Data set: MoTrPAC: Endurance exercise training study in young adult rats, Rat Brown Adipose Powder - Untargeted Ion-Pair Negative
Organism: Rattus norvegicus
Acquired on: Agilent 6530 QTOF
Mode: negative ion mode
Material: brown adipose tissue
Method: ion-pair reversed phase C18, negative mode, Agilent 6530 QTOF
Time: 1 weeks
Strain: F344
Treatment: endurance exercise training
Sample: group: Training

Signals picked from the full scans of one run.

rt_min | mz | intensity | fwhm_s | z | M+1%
14.87 | 596.317 | 2.9e3 | 8 | - | -
14.87 | 669.297 | 2.5e3 | 6 | - | -
14.87 | 998.289 | 2.4e3 | 5 | - | -
14.87 | 1089.989 | 2.2e3 | 13 | 1 | 51
14.87 | 402.260 | 2.0e3 | 7 | - | -
14.89 | 571.289 | 7.5e3 | 4 | - | -
14.89 | 836.253 | 6.6e3 | 6 | - | -
14.89 | 561.256 | 6.2e3 | 5 | - | -
14.89 | 531.347 | 5.9e3 | 6 | - | -
14.89 | 929.492 | 5.4e3 | 5 | 1 | 49
14.89 | 921.232 | 4.5e3 | 7 | - | -
14.89 | 802.470 | 2.7e3 | 5 | - | -
14.89 | 1013.269 | 2.6e3 | 10 | - | -
14.89 | 1006.208 | 2.5e3 | 5 | - | -
14.89 | 1099.448 | 2.3e3 | 5 | - | -
14.89 | 415.354 | 2.1e3 | 10 | - | -
14.89 | 297.245 | 2.0e3 | 16 | - | -
14.89 | 637.360 | 1.9e3 | 7 | - | -
14.91 | 751.276 | 8.7e3 | 6 | - | -
14.91 | 750.072 | 7.4e3 | 12 | 1 | 24
14.91 | 835.049 | 7.0e3 | 11 | 1 | 24
14.91 | 566.330 | 5.9e3 | 6 | - | -
14.91 | 1098.245 | 2.1e3 | 9 | 1 | 48
14.91 | 225.186 | 2.1e3 | 6 | - | -
14.92 | 812.456 | 2.3e3 | 7 | - | -
14.94 | 609.255 | 9.7e3 | 6 | 1 | 30
14.94 | 651.376 | 7.7e3 | 10 | - | -
14.94 | 303.233 | 5.0e3 | 6 | - | -
14.94 | 850.468 | 4.7e3 | 5 | 1 | 64
14.94 | 694.232 | 4.5e3 | 6 | - | -
14.94 | 496.143 | 4.5e3 | 11 | - | -
14.94 | 892.516 | 4.1e3 | 7 | - | -
14.94 | 594.301 | 3.8e3 | 5 | - | -
14.94 | 835.513 | 3.7e3 | 5 | 1 | 45
14.94 | 435.209 | 3.6e3 | 5 | - | -
14.94 | 872.452 | 2.5e3 | 10 | - | -
14.94 | 884.251 | 2.4e3 | 11 | - | -
14.94 | 552.275 | 2.0e3 | 5 | - | -
14.95 | 811.514 | 1.0e4 | 5 | - | -
14.95 | 621.305 | 8.1e3 | 7 | - | -
14.95 | 1002.321 | 7.3e3 | 7 | 1 | 38
14.95 | 740.256 | 6.5e3 | 5 | - | -
14.95 | 1026.321 | 5.5e3 | 8 | 1 | 60
14.95 | 714.298 | 5.0e3 | 7 | - | -
14.95 | 972.371 | 4.6e3 | 5 | 1 | 64
14.95 | 205.083 | 3.9e3 | 6 | - | -
14.95 | 779.211 | 2.7e3 | 12 | - | -
14.95 | 799.274 | 2.7e3 | 7 | - | -
14.95 | 422.327 | 2.5e3 | 4 | - | -
14.95 | 1038.473 | 2.4e3 | 6 | - | -
14.95 | 944.941 | 2.3e3 | 4 | - | -
14.95 | 1010.607 | 2.2e3 | 3 | - | -
14.97 | 411.242 | 9.8e3 | 4 | 1 | 23
14.97 | 485.324 | 5.6e3 | 5 | 1 | 42
14.97 | 1091.649 | 4.7e3 | 6 | 1 | 79
14.97 | 953.494 | 4.5e3 | 6 | 1 | 53
14.97 | 598.309 | 3.9e3 | 4 | - | -
14.97 | 825.233 | 3.8e3 | 5 | - | -
14.97 | 986.610 | 3.5e3 | 4 | - | -
14.97 | 483.273 | 3.4e3 | 4 | - | -
14.97 | 567.330 | 3.3e3 | 9 | - | -
14.97 | 161.093 | 3.2e3 | 6 | - | -
14.97 | 910.212 | 2.6e3 | 5 | - | -
14.97 | 1113.632 | 2.5e3 | 4 | - | -
14.97 | 1123.449 | 2.0e3 | 9 | - | -
14.99 | 945.231 | 6.3e3 | 6 | 1 | 38
14.99 | 455.268 | 5.7e3 | 5 | - | -
14.99 | 1148.653 | 5.7e3 | 4 | 1 | 56
14.99 | 687.323 | 5.6e3 | 7 | 1 | 30
14.99 | 684.348 | 4.3e3 | 5 | 1 | 39
14.99 | 1043.611 | 3.8e3 | 5 | 1 | 80
14.99 | 1030.210 | 3.8e3 | 6 | 1 | 38
14.99 | 1115.187 | 2.8e3 | 6 | - | -
15.00 | 655.421 | 8.6e3 | 5 | 1 | 48
15.00 | 557.362 | 5.6e3 | 6 | - | -
15.00 | 826.226 | 5.5e3 | 5 | - | -
15.00 | 1019.609 | 4.0e3 | 4 | - | -
15.00 | 911.207 | 3.9e3 | 7 | - | -
15.00 | 653.291 | 3.6e3 | 5 | - | -
15.00 | 499.296 | 3.3e3 | 5 | - | -
15.00 | 1074.321 | 2.7e3 | 10 | 1 | 71
15.00 | 742.250 | 2.6e3 | 5 | - | -
15.00 | 620.356 | 2.1e3 | 5 | - | -
15.02 | 948.370 | 1.0e4 | 6 | 1 | 52
15.02 | 561.256 | 9.0e3 | 5 | 1 | 30
15.02 | 1124.652 | 7.6e3 | 4 | 1 | 54
15.02 | 543.309 | 6.7e3 | 6 | - | -
15.02 | 1090.623 | 5.0e3 | 4 | - | -
15.02 | 540.334 | 4.7e3 | 5 | - | -
15.02 | 646.234 | 4.5e3 | 5 | - | -
15.02 | 731.211 | 2.6e3 | 5 | - | -
15.04 | 1006.209 | 7.9e3 | 6 | 1 | 41
15.04 | 1185.629 | 7.8e3 | 5 | 1 | 56
15.04 | 663.324 | 6.9e3 | 6 | 1 | 29
15.04 | 660.349 | 6.5e3 | 6 | 1 | 36
15.04 | 844.516 | 4.9e3 | 6 | - | -
15.04 | 995.610 | 4.8e3 | 4 | 1 | 62
15.04 | 830.501 | 3.3e3 | 6 | 1 | 54
15.04 | 558.292 | 3.0e3 | 10 | - | -
15.04 | 477.343 | 2.9e3 | 5 | - | -
